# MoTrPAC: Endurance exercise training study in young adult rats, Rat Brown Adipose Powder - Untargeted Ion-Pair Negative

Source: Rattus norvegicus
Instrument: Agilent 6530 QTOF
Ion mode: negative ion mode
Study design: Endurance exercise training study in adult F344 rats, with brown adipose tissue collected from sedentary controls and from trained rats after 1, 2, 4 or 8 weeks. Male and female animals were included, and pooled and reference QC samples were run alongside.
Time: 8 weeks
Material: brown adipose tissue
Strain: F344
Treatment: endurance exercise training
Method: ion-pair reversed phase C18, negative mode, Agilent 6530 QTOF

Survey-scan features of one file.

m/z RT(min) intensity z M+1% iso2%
940.974 6.76 7.7e3 1 28 -
464.928 6.76 7.4e3 - - -
1119.004 6.76 7.1e3 1 25 -
828.988 6.76 6.4e3 - - -
288.944 6.76 5.4e3 - - -
742.968 6.76 5.2e3 - - -
1016.968 6.76 4.8e3 1 30 -
764.950 6.76 4.7e3 - - -
470.903 6.76 4.5e3 - - -
678.954 6.76 4.4e3 - - -
936.964 6.76 4.4e3 - - -
1075.037 6.76 4.2e3 - - -
1130.959 6.76 3.8e3 - - -
958.945 6.76 3.6e3 - - -
422.919 6.76 3.5e3 - - -
822.972 6.76 3.2e3 - - -
468.904 6.76 3.1e3 - - -
570.282 6.76 3.0e3 - - -
1108.977 6.76 2.9e3 - - -
496.918 6.76 2.8e3 - - -
1132.957 6.76 2.7e3 - - -
1194.997 6.76 2.7e3 - - -
938.964 6.76 2.5e3 - - -
467.904 6.76 2.4e3 - - -
1110.979 6.76 2.1e3 - - -
268.937 6.76 2.1e3 - - -
625.026 6.76 2.0e3 - - -
668.930 6.76 1.9e3 - - -
1154.937 6.76 1.9e3 - - -
1188.984 6.76 1.8e3 - - -
580.981 6.78 6.5e3 - - -
1134.968 6.78 5.4e3 - - -
946.989 6.78 5.3e3 - - -
650.957 6.78 4.5e3 - - -
272.952 6.78 3.6e3 - - -
766.948 6.78 2.6e3 - - -
298.888 6.78 2.5e3 - - -
1060.933 6.78 2.3e3 - - -
862.929 6.78 2.2e3 - - -
226.927 6.78 2.1e3 - - -
469.903 6.78 1.9e3 - - -
948.952 6.78 1.9e3 - - -
306.894 6.78 1.9e3 - - -
478.946 6.80 4.3e3 - - -
866.937 6.80 3.3e3 - - -
504.986 6.80 2.6e3 - - -
962.959 6.80 2.6e3 - - -
602.962 6.80 2.6e3 - - -
534.188 6.80 2.4e3 - - -
544.974 6.80 2.1e3 - - -
524.971 6.81 6.3e3 - - -
513.013 6.81 6.2e3 - - -
502.989 6.81 5.5e3 - - -
332.971 6.81 5.0e3 - - -
354.953 6.81 3.4e3 - - -
546.954 6.81 3.1e3 - - -
604.972 6.81 2.6e3 - - -
470.998 6.81 2.2e3 - - -
324.941 6.81 2.1e3 - - -
477.008 6.83 7.9e3 - - -
352.957 6.83 7.8e3 - - -
401.021 6.83 6.6e3 - - -
457.002 6.83 6.3e3 - - -
263.008 6.83 6.3e3 - - -
499.052 6.83 6.1e3 - - -
319.017 6.83 5.4e3 - - -
611.042 6.83 5.0e3 - - -
416.994 6.83 4.9e3 - - -
521.032 6.83 4.7e3 - - -
565.056 6.83 4.3e3 - - -
435.020 6.83 4.0e3 - - -
526.968 6.83 2.9e3 - - -
410.982 6.83 2.9e3 - - -
436.953 6.83 2.3e3 - - -
305.055 6.85 6.9e3 - - -
218.981 6.85 6.6e3 - - -
387.058 6.85 6.3e3 - - -
300.984 6.85 5.5e3 - - -
425.033 6.85 4.3e3 - - -
469.054 6.85 4.0e3 - - -
382.987 6.85 3.7e3 - - -
467.023 6.85 3.5e3 - - -
483.021 6.85 3.1e3 - - -
220.979 6.85 2.6e3 - - -
534.997 6.85 2.6e3 - - -
267.046 6.85 2.0e3 - - -
255.984 6.86 4.0e3 - - -
349.048 6.86 2.7e3 - - -
494.044 6.86 2.3e3 - - -
716.047 6.86 2.0e3 - - -
402.971 6.86 1.9e3 - - -
454.088 6.88 7.7e3 - - -
672.084 6.88 6.7e3 - - -
189.041 6.88 5.5e3 - - -
598.044 6.88 5.4e3 - - -
530.074 6.88 5.2e3 - - -
851.119 6.88 4.5e3 - - -
823.119 6.88 4.0e3 - - -
694.066 6.88 3.9e3 - - -
476.070 6.88 3.8e3 - - -
